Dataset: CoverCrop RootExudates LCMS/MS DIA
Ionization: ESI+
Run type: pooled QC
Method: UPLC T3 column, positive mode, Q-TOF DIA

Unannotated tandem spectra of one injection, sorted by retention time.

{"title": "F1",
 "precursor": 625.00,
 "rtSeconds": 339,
 "peaks": [[77.039,10.3],[84.960,100.0],[91.055,18.5],[96.961,10.5],[97.969,24.7],[100.075,10.4],[114.092,14.8],[115.053,10.9],[140.069,14.9],[149.023,37.4],[201.047,61.8],[207.065,35.7],[229.049,10.1],[235.131,12.4],[240.176,17.9],[249.147,10.4],[265.108,38.0],[276.103,10.1],[279.094,66.0],[280.095,9.2],[293.173,10.0],[296.201,22.7],[301.076,18.8],[347.185,13.6],[349.199,23.7],[351.212,11.6],[365.195,14.5],[367.211,9.9],[398.218,16.1],[403.100,9.1],[419.262,24.9],[479.154,67.4],[480.156,14.8],[501.137,9.6],[519.347,17.1],[519.853,9.1]]}

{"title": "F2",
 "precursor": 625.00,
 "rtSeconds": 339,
 "peaks": [[84.960,100.0],[91.055,21.5],[96.961,10.1],[97.969,26.6],[98.964,11.8],[100.076,14.4],[105.070,11.6],[114.093,20.3],[115.055,10.6],[119.087,11.5],[140.069,16.8],[149.023,33.2],[149.030,12.7],[201.047,52.8],[207.066,37.4],[229.049,10.1],[240.175,14.8],[265.108,46.4],[277.142,11.2],[279.093,66.1],[296.201,20.2],[301.076,18.4],[347.184,12.3],[349.198,26.1],[351.213,15.7],[367.208,10.7],[398.218,13.8],[403.102,10.7],[419.260,26.5],[433.238,10.0],[479.153,60.3],[480.157,12.9],[519.349,18.1],[519.850,10.6],[537.324,11.8],[564.365,13.1]]}

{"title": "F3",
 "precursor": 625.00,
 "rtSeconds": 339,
 "peaks": [[84.960,100.0],[91.055,20.3],[97.968,20.5],[98.963,10.5],[100.076,10.0],[105.070,11.3],[114.091,16.4],[115.054,11.9],[119.085,11.7],[140.068,11.6],[149.024,29.6],[201.047,60.7],[207.066,37.8],[207.102,10.3],[208.111,10.7],[235.133,10.8],[240.176,16.6],[265.107,37.7],[277.145,9.3],[279.094,65.7],[296.201,19.4],[301.076,18.1],[347.184,9.7],[349.197,22.2],[351.215,13.7],[365.195,12.8],[367.210,9.3],[398.220,9.6],[419.262,25.0],[463.311,9.3],[479.153,72.2],[480.159,16.1],[501.137,8.9],[519.351,19.6],[519.852,10.7],[564.361,12.4]]}

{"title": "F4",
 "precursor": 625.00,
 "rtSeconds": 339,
 "peaks": [[84.960,100.0],[91.055,25.3],[97.969,21.1],[100.076,11.3],[112.112,10.3],[114.092,20.1],[115.054,11.3],[140.068,14.4],[149.024,32.2],[201.046,58.0],[207.067,37.7],[208.113,20.4],[222.130,11.8],[229.142,10.1],[235.130,11.9],[240.175,19.2],[265.107,46.1],[277.143,10.9],[279.094,65.2],[280.097,10.4],[296.202,12.0],[301.077,23.1],[347.184,11.3],[349.198,20.4],[351.214,10.9],[365.191,14.1],[419.262,26.1],[462.809,9.8],[469.107,11.2],[479.152,79.3],[480.157,14.8],[501.132,10.0],[519.352,23.6],[519.851,11.0],[560.310,11.1],[564.363,17.8]]}

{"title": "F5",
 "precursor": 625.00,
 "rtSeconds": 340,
 "peaks": [[84.960,100.0],[91.055,15.8],[97.969,22.7],[98.963,11.7],[105.070,11.3],[114.092,18.5],[115.054,11.8],[140.069,12.8],[149.024,43.2],[201.046,70.0],[207.066,43.5],[207.102,12.0],[208.113,34.0],[222.126,18.0],[237.076,15.9],[240.175,17.6],[265.107,55.3],[277.140,11.6],[279.093,67.1],[293.172,12.0],[296.202,12.8],[301.076,20.2],[347.183,13.8],[349.198,24.9],[351.215,14.4],[365.192,12.9],[419.262,24.5],[462.810,13.1],[469.112,24.6],[479.153,89.4],[480.154,13.5],[501.134,11.6],[519.352,27.0],[519.857,16.2],[560.311,21.8],[564.363,20.1]]}

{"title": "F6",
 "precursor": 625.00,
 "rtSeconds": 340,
 "peaks": [[84.960,100.0],[91.055,18.6],[97.970,25.9],[100.077,10.9],[105.070,11.0],[112.113,10.6],[114.089,10.9],[140.069,17.0],[149.024,42.1],[193.049,13.3],[201.046,49.7],[207.066,46.1],[207.104,13.0],[208.112,44.4],[222.129,28.1],[237.076,22.4],[240.174,17.4],[265.108,54.2],[279.094,58.7],[291.159,13.6],[301.075,15.1],[312.197,16.7],[347.183,12.5],[349.199,21.0],[351.216,12.3],[363.179,11.0],[419.263,19.2],[469.112,45.4],[479.152,88.4],[480.158,14.9],[501.137,12.9],[519.351,25.9],[519.854,16.5],[560.309,22.4],[560.810,16.3],[564.363,15.6]]}

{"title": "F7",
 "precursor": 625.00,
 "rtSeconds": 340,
 "peaks": [[84.960,100.0],[91.055,14.5],[97.969,22.4],[100.076,10.8],[114.092,17.7],[140.069,10.7],[149.023,42.9],[189.056,10.9],[193.051,11.6],[201.047,53.6],[207.066,44.8],[207.103,14.1],[208.112,48.0],[222.128,30.3],[237.076,23.6],[240.175,21.0],[263.128,11.7],[265.108,56.3],[277.143,11.6],[279.095,58.5],[301.077,14.6],[312.196,31.8],[347.184,11.8],[349.200,20.8],[351.215,11.3],[419.260,17.1],[469.111,56.1],[475.250,10.8],[479.153,88.2],[480.156,15.2],[501.137,12.4],[519.350,21.9],[519.853,13.3],[560.308,32.9],[560.811,15.0],[564.362,13.6]]}

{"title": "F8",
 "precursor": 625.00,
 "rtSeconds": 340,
 "peaks": [[84.960,100.0],[91.055,19.4],[97.969,22.5],[98.963,12.3],[100.077,13.4],[114.092,18.8],[140.068,14.0],[149.023,58.7],[193.049,16.0],[193.089,13.2],[201.046,52.4],[207.065,54.6],[207.103,13.1],[208.112,57.4],[222.127,37.3],[229.047,12.4],[237.076,36.0],[265.108,75.3],[277.144,13.6],[279.094,58.7],[291.161,13.4],[301.075,16.3],[312.196,57.4],[347.184,12.2],[349.198,21.3],[419.260,22.9],[420.233,18.0],[469.111,77.7],[470.115,17.8],[475.254,20.2],[479.152,98.9],[480.156,16.9],[519.350,27.1],[560.307,55.0],[560.809,32.1],[561.313,14.0]]}

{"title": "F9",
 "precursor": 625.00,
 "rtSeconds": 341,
 "peaks": [[84.960,97.2],[91.054,15.7],[97.969,20.5],[105.070,12.4],[114.092,17.8],[149.023,57.5],[193.050,18.0],[193.086,13.4],[201.047,66.5],[207.065,53.0],[208.111,57.9],[209.118,13.8],[222.127,35.5],[237.077,40.3],[240.175,15.5],[265.107,70.4],[279.094,65.5],[280.099,12.5],[301.076,15.2],[312.196,86.5],[313.203,16.5],[349.199,20.8],[351.214,14.0],[419.259,18.8],[420.232,20.6],[469.111,89.2],[470.115,16.3],[475.252,21.1],[479.152,100.0],[480.157,16.6],[501.136,14.9],[519.349,24.1],[519.854,18.9],[560.308,69.7],[560.810,36.1],[561.311,15.2]]}

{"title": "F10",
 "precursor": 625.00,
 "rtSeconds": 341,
 "peaks": [[84.960,90.0],[91.055,14.0],[97.969,21.3],[98.963,11.3],[114.090,12.5],[140.068,10.8],[149.023,53.8],[193.049,18.6],[201.047,50.4],[207.066,48.7],[208.112,48.4],[222.128,30.2],[237.075,36.9],[240.174,12.1],[265.108,59.0],[277.145,13.1],[279.094,58.5],[301.077,13.5],[312.196,100.0],[313.200,12.5],[347.184,10.7],[349.199,20.7],[351.211,10.9],[363.143,12.7],[419.264,19.6],[420.232,19.5],[469.110,88.0],[470.113,17.2],[475.252,21.1],[479.153,85.0],[480.155,14.8],[501.135,14.2],[519.351,23.1],[560.308,61.1],[560.810,25.5],[561.311,12.4]]}

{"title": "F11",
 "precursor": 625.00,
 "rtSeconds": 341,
 "peaks": [[84.960,85.6],[91.054,16.6],[97.969,24.3],[105.071,10.2],[114.091,14.4],[140.071,14.8],[149.023,51.9],[193.050,18.3],[201.047,53.1],[207.065,41.8],[207.105,10.4],[208.112,34.5],[222.129,22.2],[235.133,12.4],[237.076,43.6],[265.108,46.7],[279.093,55.8],[301.075,16.5],[312.195,100.0],[313.200,19.6],[347.182,10.7],[349.197,16.0],[363.142,13.6],[365.195,13.3],[419.263,14.6],[420.231,19.7],[469.110,98.3],[470.113,17.1],[475.252,17.0],[479.153,76.0],[480.157,11.1],[519.351,26.2],[519.855,15.4],[560.307,41.7],[560.810,20.6],[618.459,10.7]]}

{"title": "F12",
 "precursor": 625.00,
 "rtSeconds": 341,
 "peaks": [[84.960,78.0],[91.054,14.0],[96.962,11.1],[97.969,22.1],[98.962,10.3],[105.070,11.4],[114.092,14.7],[140.069,12.5],[149.023,41.0],[193.050,21.8],[201.047,42.6],[207.066,39.8],[208.112,26.7],[222.128,18.6],[237.076,46.6],[240.176,9.9],[265.107,43.9],[277.141,11.1],[279.095,51.6],[301.077,13.4],[312.197,92.4],[313.200,15.3],[349.198,15.8],[351.212,10.6],[363.142,15.2],[419.260,12.6],[420.231,17.2],[463.289,11.7],[469.111,100.0],[470.116,18.2],[475.251,14.6],[479.153,65.7],[519.351,27.0],[519.853,17.1],[560.308,24.9],[618.458,14.9]]}
